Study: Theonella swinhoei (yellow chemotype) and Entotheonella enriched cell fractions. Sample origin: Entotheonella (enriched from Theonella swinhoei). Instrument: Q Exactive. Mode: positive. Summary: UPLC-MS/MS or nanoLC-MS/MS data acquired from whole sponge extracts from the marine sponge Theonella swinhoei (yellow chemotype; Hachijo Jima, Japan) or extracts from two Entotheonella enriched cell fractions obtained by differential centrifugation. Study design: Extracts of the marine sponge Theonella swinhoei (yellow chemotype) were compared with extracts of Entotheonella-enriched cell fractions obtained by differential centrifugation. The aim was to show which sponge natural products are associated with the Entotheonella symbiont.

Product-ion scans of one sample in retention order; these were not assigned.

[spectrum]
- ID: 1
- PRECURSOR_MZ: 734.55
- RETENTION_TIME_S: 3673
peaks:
175.1329 999
184.0733 712
233.1746 443
157.1223 366
174.9922 205
162.0220 129
167.0338 115
160.0424 97
176.1363 91
184.0039 91
621.4170 90
563.3773 89
250.9997 89
299.0611 88

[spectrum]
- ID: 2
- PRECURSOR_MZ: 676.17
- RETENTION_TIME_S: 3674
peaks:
175.1328 999
233.1745 430
149.0234 388
157.1222 377
621.4171 115
299.0606 115
549.3088 111
176.1362 111
565.2903 100
159.1380 95
225.0421 95
367.1103 93
285.0091 59
563.3762 55

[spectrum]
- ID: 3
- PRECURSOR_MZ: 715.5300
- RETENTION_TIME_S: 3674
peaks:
149.0233 999
175.1330 952
162.0220 814
227.2005 659
160.0427 626
233.1746 469
157.1223 394
299.0614 308
225.0426 252
447.2908 174
223.0637 161
355.0686 153
291.2156 140
621.4183 139

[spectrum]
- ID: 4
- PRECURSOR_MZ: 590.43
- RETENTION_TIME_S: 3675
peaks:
175.1330 999
413.2661 461
233.1741 396
414.2682 224
313.2724 193
325.2730 158
176.1369 156
310.3097 125
563.3761 116
314.2763 114
251.1853 104
163.1484 102
301.1426 78
574.5604 64

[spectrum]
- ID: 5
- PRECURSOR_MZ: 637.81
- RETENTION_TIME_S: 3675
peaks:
399.1174 999
525.2582 976
343.0548 849
175.1328 537
469.1956 449
526.2614 385
400.1209 270
233.1746 250
157.1223 224
344.0579 185
149.0233 168
339.2890 166
470.1990 135
527.2607 134

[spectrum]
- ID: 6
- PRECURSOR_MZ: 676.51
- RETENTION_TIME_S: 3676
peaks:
175.1329 999
233.1745 428
157.1223 412
149.0233 347
505.3340 155
621.4210 152
563.3757 147
299.0611 130
447.2920 126
176.1360 125
225.0431 114
288.2898 113
159.1381 99
439.1480 94

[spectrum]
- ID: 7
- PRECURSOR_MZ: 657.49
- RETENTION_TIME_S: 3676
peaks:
175.1330 999
157.1223 471
233.1745 468
227.2006 367
447.2916 218
621.4178 216
505.3328 209
389.2512 184
563.3795 178
526.2612 145
327.2887 94
149.0237 78
176.1362 75
309.2269 74

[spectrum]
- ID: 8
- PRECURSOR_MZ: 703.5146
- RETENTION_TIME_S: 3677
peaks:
175.1329 999
453.2186 848
327.0777 797
149.0234 529
579.3597 496
233.1745 453
312.3258 449
299.0615 425
157.1223 390
225.0428 374
679.4587 221
621.4185 218
447.2929 218
563.3768 212

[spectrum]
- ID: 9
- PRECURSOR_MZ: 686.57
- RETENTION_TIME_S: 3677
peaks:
363.2889 999
261.2575 879
205.1951 426
149.0234 357
175.1331 307
165.1638 296
364.2927 295
651.5330 259
262.2609 221
151.1480 210
179.1794 208
652.5376 161
149.1326 154
233.1745 149

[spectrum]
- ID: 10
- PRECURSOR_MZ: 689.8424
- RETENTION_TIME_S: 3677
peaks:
175.1329 999
149.0234 717
233.1746 444
157.1223 375
393.2776 271
413.2655 236
364.2925 234
337.2159 228
509.2816 216
363.2891 207
261.2575 197
262.2607 185
635.4227 156
327.0781 153

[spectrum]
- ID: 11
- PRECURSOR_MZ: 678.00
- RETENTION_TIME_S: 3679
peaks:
511.2429 999
455.1801 423
512.2462 182
399.1172 91
456.1838 65

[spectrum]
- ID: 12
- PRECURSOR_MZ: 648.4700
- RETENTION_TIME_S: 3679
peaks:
175.1329 999
157.1223 413
233.1749 403
149.0233 243
135.1167 184
176.1360 132
259.2417 117
363.2882 112
391.2837 104
159.1379 91
361.2717 87
327.2883 86
177.1637 54
291.2165 53

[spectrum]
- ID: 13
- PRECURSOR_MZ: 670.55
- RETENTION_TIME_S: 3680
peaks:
363.2893 999
149.0234 888
261.2576 674
205.1951 419
227.2003 303
364.2928 303
175.1331 292
151.1481 282
165.1639 271
179.1795 244
262.2610 196
651.5333 193
191.1795 165
149.1324 162

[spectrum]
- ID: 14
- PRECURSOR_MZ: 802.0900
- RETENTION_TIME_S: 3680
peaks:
413.2660 999
301.1407 269
414.2692 103
167.0340 82
184.0733 74
189.0160 43
175.1329 33

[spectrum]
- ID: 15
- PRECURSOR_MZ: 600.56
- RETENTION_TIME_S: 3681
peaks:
313.2734 999
565.5180 652
327.2889 645
563.5027 519
325.2733 413
175.1330 399
564.5060 323
566.5211 297
314.2769 240
328.2920 191
157.1222 174
137.1325 158
233.1747 156
326.2769 146

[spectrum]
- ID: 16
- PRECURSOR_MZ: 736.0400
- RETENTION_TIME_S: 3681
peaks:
175.1330 999
184.0734 646
233.1747 451
157.1225 418
174.9923 248
621.4185 153
679.4600 146
505.3360 142
447.2921 130
563.3760 127
167.0342 119
250.9998 115
389.2509 113
291.2161 111

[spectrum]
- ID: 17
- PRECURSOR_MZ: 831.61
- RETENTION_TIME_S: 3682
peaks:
175.1329 999
233.1747 452
299.0613 431
184.0735 315
355.0702 271
359.0283 216
413.2667 194
285.0093 193
239.0943 161
191.1430 161
225.0424 151
511.2415 120
300.0617 118
441.2961 109

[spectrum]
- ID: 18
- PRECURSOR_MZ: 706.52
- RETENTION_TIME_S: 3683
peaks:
453.2185 999
579.3593 643
327.0777 621
635.4218 406
233.1744 395
580.3630 336
454.2220 320
328.0807 145
509.2824 122
291.2155 86
299.0608 76
581.3659 74
309.2267 69
225.0424 65

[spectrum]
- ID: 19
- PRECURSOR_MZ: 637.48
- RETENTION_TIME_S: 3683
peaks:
399.1177 999
525.2587 925
343.0552 713
175.1330 399
469.1958 377
526.2615 361
400.1211 265
339.2892 210
233.1746 175
344.0586 158
157.1223 139
470.2001 134
149.0234 119
527.2620 106

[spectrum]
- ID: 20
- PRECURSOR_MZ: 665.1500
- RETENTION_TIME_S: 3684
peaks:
175.1329 999
495.2656 501
233.1745 449
157.1223 416
359.0281 368
439.2029 213
496.2687 200
149.0233 197
663.5332 167
363.2893 155
259.2425 152
306.2790 142
361.2733 122
291.2161 115

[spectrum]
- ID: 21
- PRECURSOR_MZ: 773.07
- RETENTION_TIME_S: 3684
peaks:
239.0949 999
225.0429 788
299.0616 590
184.0735 587
175.1330 454
167.0556 258
221.0844 242
233.1747 237
240.0955 226
300.0624 163
226.0437 161
413.2668 134
383.2033 125
227.0216 120

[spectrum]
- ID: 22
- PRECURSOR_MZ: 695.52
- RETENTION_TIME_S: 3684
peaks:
511.2429 999
512.2460 289
455.1800 208
175.1329 151
149.0233 132
413.2658 103
299.0614 95
225.0427 86
233.1746 74
285.0087 62
157.0859 62
157.1222 58
456.1842 48
355.0700 46

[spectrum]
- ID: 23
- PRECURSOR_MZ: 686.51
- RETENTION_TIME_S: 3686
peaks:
363.2888 999
261.2574 833
149.0233 588
175.1329 381
205.1950 331
165.1638 260
364.2924 259
651.5336 232
151.1481 215
179.1792 201
262.2608 188
233.1745 158
157.1223 149
149.1325 130

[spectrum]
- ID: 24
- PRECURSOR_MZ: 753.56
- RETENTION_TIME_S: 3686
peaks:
175.1330 999
233.1746 513
239.0949 462
225.0428 462
157.1225 393
299.0615 345
505.3340 228
447.2917 211
621.4192 196
563.3752 187
679.4595 172
737.5027 155
389.2525 135
167.0554 132

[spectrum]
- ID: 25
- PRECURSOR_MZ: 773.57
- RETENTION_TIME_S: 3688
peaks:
239.0949 999
225.0429 781
299.0616 590
184.0735 381
175.1331 277
221.0842 252
167.0555 232
240.0953 202
300.0621 161
226.0432 160
233.1749 124
227.0220 116
645.4051 104
383.2044 101

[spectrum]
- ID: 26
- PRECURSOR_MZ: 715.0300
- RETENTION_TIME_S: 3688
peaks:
175.1330 999
149.0233 994
227.2006 539
233.1744 438
157.1225 434
621.4180 137
505.3336 137
563.3812 136
679.4609 127
162.0220 124
447.2927 123
160.0427 113
225.0428 107
167.0339 107

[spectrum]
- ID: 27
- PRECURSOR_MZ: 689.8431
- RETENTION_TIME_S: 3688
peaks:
149.0234 999
175.1330 986
509.2816 659
635.4219 575
233.1747 501
157.1223 360
453.2197 351
383.1407 328
327.0775 309
413.2668 246
579.3624 227
636.4260 226
363.2895 195
393.2775 194

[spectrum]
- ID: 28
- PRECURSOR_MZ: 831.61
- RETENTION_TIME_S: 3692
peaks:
175.1329 999
233.1747 429
191.1429 389
299.0612 299
184.0735 243
413.2661 235
700.3668 225
355.0704 215
756.4305 214
285.0089 205
359.0279 181
441.2965 142
192.1462 140
231.1739 133

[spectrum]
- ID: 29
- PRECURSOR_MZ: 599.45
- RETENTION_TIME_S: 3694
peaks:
313.2734 999
327.2889 799
565.5180 500
563.5030 425
325.2734 381
175.1329 369
564.5061 233
314.2768 194
566.5223 176
157.1223 159
233.1747 153
328.2924 148
149.0233 141
137.1324 134

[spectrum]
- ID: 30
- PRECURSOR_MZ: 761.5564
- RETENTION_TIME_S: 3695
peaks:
184.0734 999
175.1330 257
393.2974 152
227.2006 143
233.1748 114
157.1224 88
679.4601 79
737.5015 78
621.4180 72
563.3790 60
505.3344 59
299.0617 57
447.2935 53
185.0768 51

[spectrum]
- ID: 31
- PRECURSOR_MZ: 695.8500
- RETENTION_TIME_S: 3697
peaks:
511.2423 999
175.1329 748
149.0234 726
413.2661 441
233.1746 375
512.2465 354
157.0861 297
157.1223 294
455.1790 232
225.0427 212
299.0617 198
621.4177 178
679.4614 176
447.2924 165

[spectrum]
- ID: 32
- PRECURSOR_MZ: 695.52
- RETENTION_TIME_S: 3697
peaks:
511.2426 999
175.1330 927
149.0234 675
233.1745 438
413.2656 429
157.1223 354
225.0429 333
299.0614 321
157.0861 282
512.2454 252
285.0095 236
455.1789 218
359.0288 172
414.2689 167

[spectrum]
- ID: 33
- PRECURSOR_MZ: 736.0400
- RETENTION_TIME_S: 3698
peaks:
175.1331 999
184.0734 583
157.1224 396
233.1747 378
174.9922 207
679.4581 165
563.3774 163
621.4203 145
447.2931 141
486.4135 137
505.3363 126
291.2156 125
167.0342 123
227.2007 109

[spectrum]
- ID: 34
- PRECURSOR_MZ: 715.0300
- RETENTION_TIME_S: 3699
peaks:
175.1330 999
149.0234 855
233.1747 467
227.2005 459
157.1224 405
621.4184 171
679.4596 162
447.2923 153
713.4667 148
563.3781 141
505.3330 126
291.2163 109
159.1380 109
299.0614 104

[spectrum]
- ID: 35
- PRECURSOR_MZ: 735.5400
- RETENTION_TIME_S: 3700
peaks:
175.1330 999
184.0733 599
233.1745 431
157.1223 396
174.9922 182
621.4205 178
679.4609 147
505.3341 146
486.4138 140
447.2934 124
291.2166 109
176.1365 105
159.1377 98
551.2754 95

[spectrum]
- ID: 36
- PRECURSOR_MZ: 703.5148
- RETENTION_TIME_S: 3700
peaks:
453.2186 999
327.0777 915
579.3597 537
175.1329 392
591.3056 303
233.1747 173
157.1224 160
149.0233 157
535.2427 146
312.3255 139
592.3098 131
679.4594 104
505.3344 87
621.4184 83

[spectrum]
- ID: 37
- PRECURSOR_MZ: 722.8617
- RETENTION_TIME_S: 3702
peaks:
453.2187 999
175.1330 942
579.3601 785
327.0777 589
233.1747 426
580.3636 397
157.1224 379
454.2224 333
413.2663 184
705.4970 174
328.0811 121
706.5021 119
679.4588 118
184.0732 109

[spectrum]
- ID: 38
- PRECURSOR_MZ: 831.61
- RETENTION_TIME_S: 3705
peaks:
175.1329 999
413.2665 713
191.1431 621
233.1745 383
184.0738 279
192.1465 244
441.2982 216
299.0610 202
737.5023 196
756.4301 193
301.1389 186
621.4174 185
679.4588 171
359.0273 169

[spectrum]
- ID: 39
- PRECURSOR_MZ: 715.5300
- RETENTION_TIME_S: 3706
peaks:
175.1330 999
149.0234 962
227.2005 568
233.1747 441
157.1224 425
505.3351 177
447.2931 153
621.4179 150
679.4552 144
563.3774 143
389.2507 136
291.2156 110
713.4679 101
367.2691 95

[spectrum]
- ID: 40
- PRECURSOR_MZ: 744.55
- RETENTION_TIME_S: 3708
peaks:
175.1330 999
299.0613 599
285.0094 510
157.1223 444
184.0733 435
233.1747 400
355.0696 393
300.0621 304
413.2659 289
359.0275 284
227.2005 253
225.0431 190
301.0592 189
356.0698 159

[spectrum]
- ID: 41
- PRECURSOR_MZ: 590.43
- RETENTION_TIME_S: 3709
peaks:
175.1329 999
413.2653 497
233.1744 421
262.2532 267
414.2688 206
310.3104 123
301.1405 119
505.3339 109
563.3746 96
163.1478 89
176.1358 53
234.1786 53
290.2835 49
313.2729 49

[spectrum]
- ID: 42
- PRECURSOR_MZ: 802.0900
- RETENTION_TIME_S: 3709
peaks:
413.2659 999
301.1407 245
414.2692 107
167.0340 87
184.0733 52
189.0158 42
175.1331 41

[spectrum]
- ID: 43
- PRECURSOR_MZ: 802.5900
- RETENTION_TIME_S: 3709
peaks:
413.2661 999
301.1408 269
414.2695 200
184.0733 67
189.0159 40

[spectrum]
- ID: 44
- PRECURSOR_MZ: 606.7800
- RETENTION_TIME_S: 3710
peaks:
294.2790 999
175.1329 310
157.1224 143
233.1748 119
276.2686 107
306.2794 66
325.2733 40
217.1050 40
447.2953 39
313.2725 37
563.3775 36
133.0862 35
149.0235 32
505.3333 32

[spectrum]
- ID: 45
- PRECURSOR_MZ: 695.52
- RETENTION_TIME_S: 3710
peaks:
175.1330 999
149.0234 688
413.2658 502
233.1747 486
565.2900 398
157.0862 391
157.1224 380
311.2946 298
299.0616 237
566.2927 219
225.0431 212
447.2928 205
679.4604 201
621.4193 199

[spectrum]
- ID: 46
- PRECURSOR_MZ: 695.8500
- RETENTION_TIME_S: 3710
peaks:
175.1330 999
149.0234 918
233.1746 544
565.2904 527
413.2661 494
157.0861 465
157.1223 385
311.2943 294
299.0613 267
505.3330 243
447.2931 240
439.1493 219
225.0426 213
389.2507 195

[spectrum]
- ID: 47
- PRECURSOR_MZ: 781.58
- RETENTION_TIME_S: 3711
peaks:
393.2973 999
413.2661 444
175.1330 392
233.1747 177
301.1404 115
184.0732 53
167.0338 52
447.2933 50
737.5011 41
679.4585 40
505.3371 40
779.5101 39
291.2170 37
176.1364 37

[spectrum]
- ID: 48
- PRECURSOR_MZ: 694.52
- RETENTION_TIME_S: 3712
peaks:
149.0235 999
175.1330 839
565.2896 774
413.2667 650
157.0861 507
233.1746 419
439.1494 351
157.1224 320
566.2916 290
311.2946 225
510.2892 202
414.2689 177
167.0341 152
299.0618 148

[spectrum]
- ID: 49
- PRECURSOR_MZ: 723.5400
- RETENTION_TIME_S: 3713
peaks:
453.2188 999
175.1330 961
579.3601 829
327.0779 625
233.1748 437
580.3635 421
157.1224 374
454.2222 329
705.4995 182
299.0614 125
706.5044 121
328.0813 120
413.2661 118
621.4180 108

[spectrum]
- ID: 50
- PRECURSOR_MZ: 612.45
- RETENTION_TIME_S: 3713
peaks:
327.2892 999
579.5341 244
313.2735 230
339.2894 213
577.5197 211
325.2736 196
175.1330 134
227.2006 124
578.5215 111
285.0101 63
233.1749 59
326.2776 58
340.2933 57
575.5077 53

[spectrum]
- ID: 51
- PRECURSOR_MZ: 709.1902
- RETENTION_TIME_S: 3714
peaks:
635.4226 999
175.1330 912
509.2818 637
636.4262 510
233.1747 438
157.1224 393
453.2189 262
510.2842 245
579.3594 236
327.0781 211
383.1403 180
454.2222 147
637.4302 134
580.3650 122

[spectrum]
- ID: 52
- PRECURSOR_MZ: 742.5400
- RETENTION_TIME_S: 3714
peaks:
299.0613 999
175.1329 783
359.0284 449
233.1747 320
300.0621 311
157.1223 296
285.0093 292
413.2661 291
382.1698 268
167.0555 223
355.0695 213
344.9756 204
225.0430 175
301.0586 166

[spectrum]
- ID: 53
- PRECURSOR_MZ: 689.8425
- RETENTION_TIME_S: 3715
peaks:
509.2817 999
635.4224 702
149.0234 649
175.1330 608
453.2187 521
383.1403 441
327.0779 397
579.3604 306
233.1746 265
157.1224 259
636.4258 256
510.2848 199
413.2664 136
454.2222 123

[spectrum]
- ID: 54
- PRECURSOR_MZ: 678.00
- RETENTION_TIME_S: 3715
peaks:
565.2903 999
439.1490 860
566.2930 447
383.0862 439
509.2270 339
440.1520 255
511.2422 216
175.1330 178
567.2927 159
510.2319 135
384.0894 117
157.1224 84
441.1523 80
233.1744 77

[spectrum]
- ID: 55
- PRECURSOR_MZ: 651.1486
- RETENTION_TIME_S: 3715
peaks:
175.1330 999
343.0551 764
233.1749 409
649.5170 396
157.1224 385
469.1959 278
344.0577 200
293.2260 105
149.0234 102
470.2013 95
176.1360 93
311.2362 91
326.1644 81
505.3329 77

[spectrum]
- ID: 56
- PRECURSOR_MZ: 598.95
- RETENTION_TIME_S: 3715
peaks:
327.2892 999
313.2736 398
325.2734 305
565.5187 271
328.2925 180
175.1330 150
326.2771 75
157.1224 71
137.1325 70
563.4987 64
579.5338 58
233.1749 57
271.2630 48
151.1485 41

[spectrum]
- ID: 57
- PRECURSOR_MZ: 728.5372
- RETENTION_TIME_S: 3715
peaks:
175.1331 999
233.1748 518
157.1224 385
447.2932 132
505.3353 125
382.1699 124
679.4621 122
291.2169 114
563.3772 110
176.1365 102
621.4178 97
389.2498 86
159.1382 85
299.0616 77

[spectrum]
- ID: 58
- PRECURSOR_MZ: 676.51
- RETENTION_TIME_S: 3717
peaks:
565.2902 999
439.1490 808
383.0863 405
566.2933 347
509.2276 347
175.1330 211
440.1524 177
510.2310 98
157.1225 88
233.1746 87
384.0900 78
149.0233 72

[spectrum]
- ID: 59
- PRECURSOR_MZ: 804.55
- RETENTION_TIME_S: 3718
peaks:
413.2661 999
414.2693 324
301.1409 300
184.0735 86
302.1444 55
189.0159 52
415.2723 47
175.1329 34
171.0052 32

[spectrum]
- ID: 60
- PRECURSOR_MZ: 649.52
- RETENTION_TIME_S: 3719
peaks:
649.5170 999
175.1331 465
343.0552 335
157.1224 200
469.1962 166
233.1745 159
149.0234 74
291.2162 58
539.2714 55
159.1380 53
363.2880 47
261.2578 47
399.1188 44
135.1172 38

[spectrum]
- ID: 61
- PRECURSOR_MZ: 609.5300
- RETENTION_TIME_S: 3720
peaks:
294.2789 999
295.2823 239
325.2736 174
175.1330 128
276.2684 105
227.2006 76
311.2579 75
355.0694 71
285.0094 68
157.1223 54
233.1755 47
299.0610 42
339.2893 42
327.2892 41

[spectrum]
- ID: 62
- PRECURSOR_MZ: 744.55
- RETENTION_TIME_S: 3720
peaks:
175.1331 999
184.0734 521
299.0616 499
157.1224 382
233.1748 361
285.0096 332
300.0619 297
413.2661 270
359.0279 268
301.0594 238
227.2004 228
355.0694 222
360.0268 170
447.2948 157

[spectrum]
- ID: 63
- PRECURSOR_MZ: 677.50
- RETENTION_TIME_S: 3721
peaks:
565.2900 999
439.1490 844
383.0862 442
566.2937 412
509.2276 340
440.1522 228
175.1331 173
510.2321 136
511.2404 117
567.2910 112
384.0891 109
157.1224 73
233.1749 69
441.1498 52

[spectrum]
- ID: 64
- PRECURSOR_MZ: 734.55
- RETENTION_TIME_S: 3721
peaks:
175.1330 999
184.0734 477
233.1747 448
157.1223 405
621.4218 185
174.9923 164
679.4602 158
187.0755 140
495.2095 140
505.3358 136
563.3777 125
291.2162 107
447.2924 106
227.1998 95

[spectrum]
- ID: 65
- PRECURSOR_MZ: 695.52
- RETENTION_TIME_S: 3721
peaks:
565.2903 999
175.1330 897
149.0235 867
413.2664 819
311.2941 641
233.1749 488
566.2934 454
157.0861 450
439.1497 398
157.1223 354
447.2924 270
505.3342 267
563.3763 255
301.1411 240

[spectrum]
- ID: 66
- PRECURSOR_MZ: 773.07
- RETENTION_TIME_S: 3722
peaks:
184.0735 999
175.1330 721
645.4068 508
233.1749 384
383.2043 358
413.2661 218
679.4605 120
505.3357 118
314.2110 110
646.4089 106
737.5004 104
299.0616 102
225.0428 96
447.2925 93

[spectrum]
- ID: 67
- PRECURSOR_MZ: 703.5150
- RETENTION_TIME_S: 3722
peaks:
453.2186 999
327.0778 929
579.3596 530
175.1329 362
233.1746 159
157.1223 143
149.0234 136
312.3258 132
251.0465 86
679.4591 83
621.4180 81
563.3781 70
284.2943 66
447.2931 58

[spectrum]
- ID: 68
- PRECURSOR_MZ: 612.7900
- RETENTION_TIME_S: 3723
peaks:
327.2892 999
579.5349 247
577.5192 154
325.2737 121
175.1330 120
313.2733 113
227.2006 87
339.2893 82
578.5200 72
233.1745 66
157.1223 55
137.1323 50
285.0096 46
311.2591 42

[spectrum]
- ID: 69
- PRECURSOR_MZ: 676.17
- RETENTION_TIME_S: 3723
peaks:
565.2903 999
439.1491 738
383.0864 374
509.2273 319
566.2933 301
440.1522 170
175.1330 162
510.2300 76
149.0235 71
157.1224 62
384.0901 61
233.1751 60

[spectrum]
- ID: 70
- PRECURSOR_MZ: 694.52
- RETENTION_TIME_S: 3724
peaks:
175.1330 999
149.0234 768
565.2904 722
413.2663 622
233.1748 434
157.0861 392
311.2939 376
157.1223 340
566.2931 297
439.1489 260
301.1407 232
414.2689 188
299.0612 165
692.5322 131

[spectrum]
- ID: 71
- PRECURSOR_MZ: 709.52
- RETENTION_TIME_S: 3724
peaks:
175.1330 999
635.4225 527
233.1747 457
157.1223 391
509.2812 372
636.4251 292
453.2185 148
510.2859 142
327.0777 141
149.0234 125
579.3606 125
176.1363 120
291.2164 115
597.4436 104

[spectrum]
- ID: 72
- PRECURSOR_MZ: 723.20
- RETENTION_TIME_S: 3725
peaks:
175.1329 999
453.2187 806
579.3596 678
327.0780 507
233.1748 461
157.1223 433
580.3636 297
454.2222 283
413.2665 235
679.4572 132
447.2922 131
621.4177 127
159.1382 117
705.4975 114

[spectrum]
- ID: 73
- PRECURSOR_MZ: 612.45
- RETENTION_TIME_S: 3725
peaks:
327.2890 999
579.5341 253
577.5194 225
325.2734 184
313.2733 138
175.1329 123
339.2892 118
578.5207 97
227.2009 95
233.1753 57
311.2582 54
157.1223 50
285.0090 49
355.0692 47

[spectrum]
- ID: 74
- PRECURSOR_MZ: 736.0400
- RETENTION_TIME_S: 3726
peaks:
175.1330 999
157.1224 418
233.1745 412
184.0734 401
174.9924 252
621.4216 178
563.3771 170
505.3335 157
187.0754 152
447.2920 150
679.4603 150
167.0339 128
389.2522 120
159.1380 111

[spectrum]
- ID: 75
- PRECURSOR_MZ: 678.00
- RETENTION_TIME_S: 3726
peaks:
565.2902 999
439.1491 846
383.0862 492
566.2933 461
509.2276 353
440.1521 267
510.2301 148
175.1328 145
567.2935 136
384.0901 124
511.2391 120
441.1495 79
233.1744 68
157.1224 65

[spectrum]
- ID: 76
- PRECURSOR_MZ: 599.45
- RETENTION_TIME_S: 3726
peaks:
327.2890 999
313.2734 681
565.5190 302
328.2923 213
175.1330 129
314.2766 116
566.5223 115
325.2735 88
157.1222 54
137.1326 51
271.2632 49
257.2468 49
233.1743 45
149.0234 43

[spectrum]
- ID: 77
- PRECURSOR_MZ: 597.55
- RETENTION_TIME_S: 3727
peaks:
327.2890 999
325.2736 280
328.2922 252
175.1329 152
579.5333 118
313.2735 113
137.1325 76
157.1224 71
339.2891 70
271.2624 64
233.1745 60
326.2766 54
580.5390 53
563.5003 53

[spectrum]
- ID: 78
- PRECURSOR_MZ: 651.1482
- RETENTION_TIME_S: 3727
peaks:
649.5165 999
175.1329 949
233.1748 499
343.0548 480
157.1224 424
256.2633 172
469.1981 157
261.2578 139
149.0236 134
176.1361 108
344.0594 96
291.2158 92
159.1378 80
135.1170 76

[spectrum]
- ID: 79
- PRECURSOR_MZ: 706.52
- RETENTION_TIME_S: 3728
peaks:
327.0779 999
453.2188 848
175.1331 429
579.3596 381
635.4223 325
454.2221 292
509.2822 236
328.0810 201
580.3636 181
157.1224 173
233.1745 167
149.0234 125
251.0464 93
316.3212 83

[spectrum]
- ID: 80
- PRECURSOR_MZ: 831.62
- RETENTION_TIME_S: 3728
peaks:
175.1330 999
191.1430 663
413.2660 541
233.1746 490
192.1464 300
184.0733 244
299.0616 211
311.2939 197
355.0694 193
567.2928 192
285.0091 181
359.0282 180
717.3997 175
441.2968 164

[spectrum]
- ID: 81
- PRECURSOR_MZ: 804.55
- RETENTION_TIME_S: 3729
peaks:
413.2661 999
414.2692 327
301.1407 290
184.0734 133
302.1438 58
415.2729 57
189.0157 53
175.1330 46

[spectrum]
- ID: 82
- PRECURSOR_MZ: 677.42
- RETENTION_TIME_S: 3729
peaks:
565.2902 999
439.1489 817
383.0863 480
566.2933 432
509.2274 350
440.1522 249
175.1330 137
384.0898 120
510.2313 120
567.2930 119
511.2406 88
233.1750 66
157.1224 66
441.1490 63

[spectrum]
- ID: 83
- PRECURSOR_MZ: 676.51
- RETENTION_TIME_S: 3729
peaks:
565.2900 999
439.1488 769
383.0862 397
566.2933 349
509.2273 326
440.1524 179
175.1329 127
510.2302 77
384.0901 71
233.1748 64
157.1225 55
149.0234 52

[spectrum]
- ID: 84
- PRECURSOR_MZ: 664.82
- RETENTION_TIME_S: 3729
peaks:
175.1330 999
495.2661 531
233.1746 412
157.1223 411
359.0283 287
496.2688 230
439.2027 219
149.0236 200
621.4212 168
361.2730 140
343.0541 115
447.2929 108
176.1364 105
505.3326 103

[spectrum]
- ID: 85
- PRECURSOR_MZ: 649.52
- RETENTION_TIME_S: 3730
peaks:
649.5165 999
175.1331 441
157.1223 227
343.0553 209
233.1750 174
261.2576 84
469.1951 75
405.2999 55
363.2882 52
159.1378 49
291.2164 44
149.0229 42
176.1362 28
165.1635 25

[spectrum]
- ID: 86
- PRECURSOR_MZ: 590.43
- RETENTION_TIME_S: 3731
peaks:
175.1330 999
413.2664 524
233.1751 365
414.2697 178
301.1400 146
313.2732 125
327.2893 66
176.1365 63
247.2054 62
251.1842 62
314.2755 59
163.1485 57
588.5289 56
173.1176 53

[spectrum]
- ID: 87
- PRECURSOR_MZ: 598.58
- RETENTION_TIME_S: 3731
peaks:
327.2892 999
313.2735 638
325.2737 496
565.5193 386
175.1329 181
326.2765 121
328.2925 84
233.1748 77
137.1326 74
157.1224 72
579.5320 53
239.2372 51
271.2632 51
149.0234 48

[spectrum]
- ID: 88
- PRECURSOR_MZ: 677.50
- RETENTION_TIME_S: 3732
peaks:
565.2903 999
439.1491 805
383.0865 447
566.2936 443
509.2274 355
440.1523 253
175.1330 158
510.2311 124
567.2918 109
384.0898 104
282.2789 70
511.2382 69
157.1222 66
233.1744 65

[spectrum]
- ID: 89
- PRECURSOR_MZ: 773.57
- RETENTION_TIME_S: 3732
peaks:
184.0734 999
175.1330 518
233.1749 255
645.4050 206
383.2035 150
413.2657 111
679.4550 74
299.0618 67
646.4106 67
737.5021 66
225.0426 63
309.2262 56
505.3336 53
291.2169 53

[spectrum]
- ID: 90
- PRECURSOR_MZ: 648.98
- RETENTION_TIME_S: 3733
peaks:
175.1330 999
233.1745 471
157.1222 468
343.0554 251
149.0234 185
621.4172 115
469.1963 108
563.3749 96
291.2162 91
309.2259 86
159.1378 84
135.1168 78
399.1168 75
177.1636 42

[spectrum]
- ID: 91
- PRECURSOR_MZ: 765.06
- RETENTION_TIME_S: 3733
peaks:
184.0735 999
175.1331 553
233.1746 227
393.2979 167
453.2169 108
185.0777 86
299.0609 79
579.3562 65
327.2883 64
327.0769 63
176.1364 62
159.1378 61
394.2999 57
225.0429 55
